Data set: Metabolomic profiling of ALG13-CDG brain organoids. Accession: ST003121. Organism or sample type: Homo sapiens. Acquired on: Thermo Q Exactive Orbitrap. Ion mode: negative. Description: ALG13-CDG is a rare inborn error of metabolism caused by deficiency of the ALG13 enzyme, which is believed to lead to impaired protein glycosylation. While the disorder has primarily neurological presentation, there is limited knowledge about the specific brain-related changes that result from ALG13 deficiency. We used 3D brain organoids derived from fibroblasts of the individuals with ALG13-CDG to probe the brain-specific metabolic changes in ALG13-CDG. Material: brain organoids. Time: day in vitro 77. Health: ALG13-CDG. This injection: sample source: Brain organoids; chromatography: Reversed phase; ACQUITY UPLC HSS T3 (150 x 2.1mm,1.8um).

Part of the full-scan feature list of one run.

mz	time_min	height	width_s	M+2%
485.433	27.21	7.9e5	10	-
422.294	27.21	6.5e5	12	-
339.265	27.21	5.5e5	15	-
354.228	27.22	4.6e6	17	-
435.287	27.22	3.0e6	10	-
316.168	27.22	6.3e5	10	-
130.944	27.23	1.8e7	24	-
251.153	27.23	3.0e6	11	-
73.030	27.23	2.9e6	49	-
386.254	27.23	1.8e6	35	-
128.950	27.23	1.0e6	257	-
169.124	27.24	1.0e6	17	-
325.159	27.24	9.8e5	7	-
329.244	27.25	3.9e6	10	-
323.186	27.25	1.3e6	11	-
316.212	27.25	1.1e6	16	-
227.213	27.25	1.1e6	10	-
426.322	27.25	6.9e5	13	-
364.260	27.26	7.0e5	13	-
375.278	27.29	4.1e6	17	35
666.616	27.29	1.5e6	9	-
385.307	27.29	1.1e6	19	-
213.197	27.30	5.8e5	14	-
238.181	27.31	1.6e6	15	-
190.124	27.31	1.0e6	14	-
267.208	27.31	6.3e5	13	-
328.212	27.34	5.0e6	13	-
234.150	27.34	9.2e5	16	-
609.522	27.35	1.4e6	7	-
370.223	27.35	9.7e5	22	-
224.166	27.36	5.8e6	14	-
270.207	27.36	4.9e6	18	-
252.160	27.36	2.0e6	17	-
330.228	27.37	3.8e6	26	-
318.184	27.37	2.7e6	13	31
339.301	27.37	2.3e6	21	-
283.110	27.37	1.5e6	9	-
299.234	27.40	3.2e6	16	-
396.323	27.40	6.5e5	14	-
312.179	27.41	3.2e6	11	-
126.129	27.41	2.8e6	11	-
570.486	27.41	1.9e6	7	-
329.208	27.41	9.0e5	12	-
226.181	27.41	7.5e5	36	-
501.391	27.41	6.1e5	7	-
513.392	27.42	3.4e6	9	-
237.117	27.42	3.3e6	10	-
499.376	27.42	7.9e5	9	-
509.361	27.43	2.8e6	13	-
389.302	27.43	6.5e5	10	-
495.344	27.43	5.8e5	14	-
326.164	27.43	5.5e5	10	-
494.397	27.43	5.4e5	8	-
314.197	27.44	1.3e6	18	-
362.281	27.45	1.5e6	12	-
511.376	27.46	5.4e5	12	-
290.176	27.47	1.9e6	9	-
350.233	27.47	1.1e6	58	-
444.308	27.47	5.7e5	18	-
328.249	27.48	1.7e6	18	-
314.233	27.52	2.1e6	16	-
250.181	27.52	1.1e6	19	-
254.213	27.53	1.9e6	13	-
410.255	27.54	7.3e5	52	-
206.155	27.55	1.3e7	13	-
337.286	27.55	4.2e6	14	-
193.123	27.56	3.9e6	14	-
300.218	27.58	1.4e6	15	-
75.009	27.58	1.1e6	12	-
313.249	27.59	1.2e6	12	-
348.217	27.59	1.1e6	12	-
381.275	27.60	9.3e6	10	-
297.218	27.60	3.0e6	22	-
287.223	27.60	9.7e5	14	-
344.263	27.60	7.5e5	16	-
292.192	27.61	2.6e6	11	-
412.270	27.61	8.8e5	25	-
341.244	27.62	1.6e7	12	1
268.228	27.62	7.4e5	18	-
293.187	27.62	7.3e5	16	-
281.223	27.63	8.8e6	12	-
343.259	27.63	3.6e6	14	-
508.377	27.63	1.1e6	9	-
277.181	27.64	2.1e6	10	-
327.228	27.64	1.1e6	14	-
317.200	27.65	1.7e6	10	-
294.207	27.65	1.5e6	14	-
321.254	27.66	1.2e6	12	-
315.228	27.66	9.8e5	15	-
394.260	27.69	2.7e6	14	-
316.249	27.71	1.9e6	13	-
437.339	27.71	1.6e6	13	-
421.271	27.71	5.7e5	17	-
130.944	27.71	1.5e7	2	-
408.309	27.71	1.1e6	13	-
283.191	27.71	6.9e5	12	-
279.208	27.73	1.0e6	17	-
579.512	27.73	6.1e5	9	-
73.030	27.74	2.6e6	55	-
565.423	27.74	2.1e6	7	-
564.439	27.74	8.9e5	6	-
364.210	27.75	2.1e6	10	-
279.244	27.76	2.1e6	13	-
192.139	27.77	8.1e6	14	-
338.233	27.77	5.5e6	13	-
268.155	27.77	6.1e5	15	-
358.259	27.78	2.6e6	14	-
337.249	27.78	2.1e6	14	-
277.144	27.78	1.7e6	38	-
395.364	27.78	5.5e5	19	-
172.135	27.79	2.1e6	13	-
409.343	27.80	1.0e7	12	3
272.223	27.80	2.6e6	14	-
256.228	27.80	1.5e6	17	-
253.200	27.80	6.4e5	14	-
248.080	27.81	1.5e6	14	-
497.168	27.82	2.3e6	14	10
373.270	27.82	7.9e5	17	-
250.145	27.82	7.8e5	17	-
698.376	27.82	6.4e5	14	-
345.239	27.82	5.8e5	17	-
332.186	27.83	1.4e6	16	-
371.328	27.84	7.8e5	15	-
130.944	27.85	1.6e7	4	-
295.239	27.85	1.0e6	22	-
307.202	27.85	6.2e5	11	-
294.218	27.85	6.0e5	13	-
371.255	27.88	1.1e6	18	-
288.218	27.88	6.4e5	13	-
249.153	27.88	6.3e5	16	-
397.271	27.90	8.4e5	52	-
396.276	27.91	1.5e6	25	-
116.929	27.92	7.9e6	37	-
335.270	27.92	9.8e5	43	-
114.093	27.92	9.6e5	188	-
336.254	27.93	8.4e5	31	-
113.022	27.94	1.4e6	160	-
311.234	27.94	6.9e5	24	-
427.318	27.95	8.9e5	29	24
294.243	27.95	7.9e5	12	-
445.200	27.95	6.4e5	11	-
395.291	27.95	3.2e6	19	-
437.302	27.95	1.1e6	19	-
484.413	27.96	7.4e5	13	-
379.260	27.96	6.1e5	26	-
360.238	28.00	7.9e5	16	-
308.223	28.01	2.7e6	13	-
383.327	28.01	8.4e5	13	-
283.239	28.02	2.8e6	13	-
322.238	28.02	7.0e5	21	-
130.944	28.03	1.7e7	5	-
103.040	28.03	6.5e6	14	-
343.259	28.03	4.9e6	13	-
428.313	28.03	8.9e5	17	-
382.259	28.03	8.0e5	22	-
323.233	28.04	3.8e6	11	9
383.255	28.05	2.4e6	11	-
357.239	28.06	1.3e6	15	-
359.254	28.07	2.4e6	17	-
259.181	28.08	1.2e6	10	-
263.213	28.09	6.5e6	11	-
413.302	28.09	2.9e6	17	-
355.259	28.09	2.5e6	27	-
353.280	28.09	2.1e6	18	-
262.181	28.09	1.0e6	26	-
479.313	28.09	9.9e5	22	-
338.233	28.10	7.6e6	11	-
249.150	28.11	1.6e6	10	-
320.223	28.11	1.4e6	32	-
327.236	28.11	9.7e5	19	-
207.150	28.11	7.2e5	17	-
130.944	28.12	1.7e7	17	-
171.139	28.12	9.4e6	12	-
116.929	28.12	7.0e6	39	-
311.270	28.12	1.1e6	14	-
327.228	28.12	7.9e5	13	-
281.223	28.13	1.5e7	10	-
341.244	28.13	1.3e7	11	2
317.200	28.13	1.2e6	6	-
142.124	28.14	1.5e7	3	-
252.197	28.15	6.1e6	13	-
383.291	28.15	6.2e5	23	-
330.228	28.16	3.5e6	15	-
282.198	28.16	6.5e5	5	-
583.434	28.17	7.0e5	5	-
509.360	28.18	5.4e6	12	-
111.082	28.18	8.4e5	18	-
386.254	28.18	7.9e5	16	-
437.339	28.18	5.6e5	13	-
248.165	28.19	1.5e7	11	-
318.184	28.19	7.3e6	13	-
565.423	28.19	2.1e6	7	-
384.239	28.19	9.8e5	14	-
398.255	28.19	7.3e5	17	-
139.077	28.19	9.7e6	11	-
328.212	28.19	8.3e6	14	-
299.234	28.19	5.1e6	14	-
183.139	28.19	2.0e6	13	-
370.259	28.19	1.2e6	17	-
126.093	28.19	8.1e5	13	-
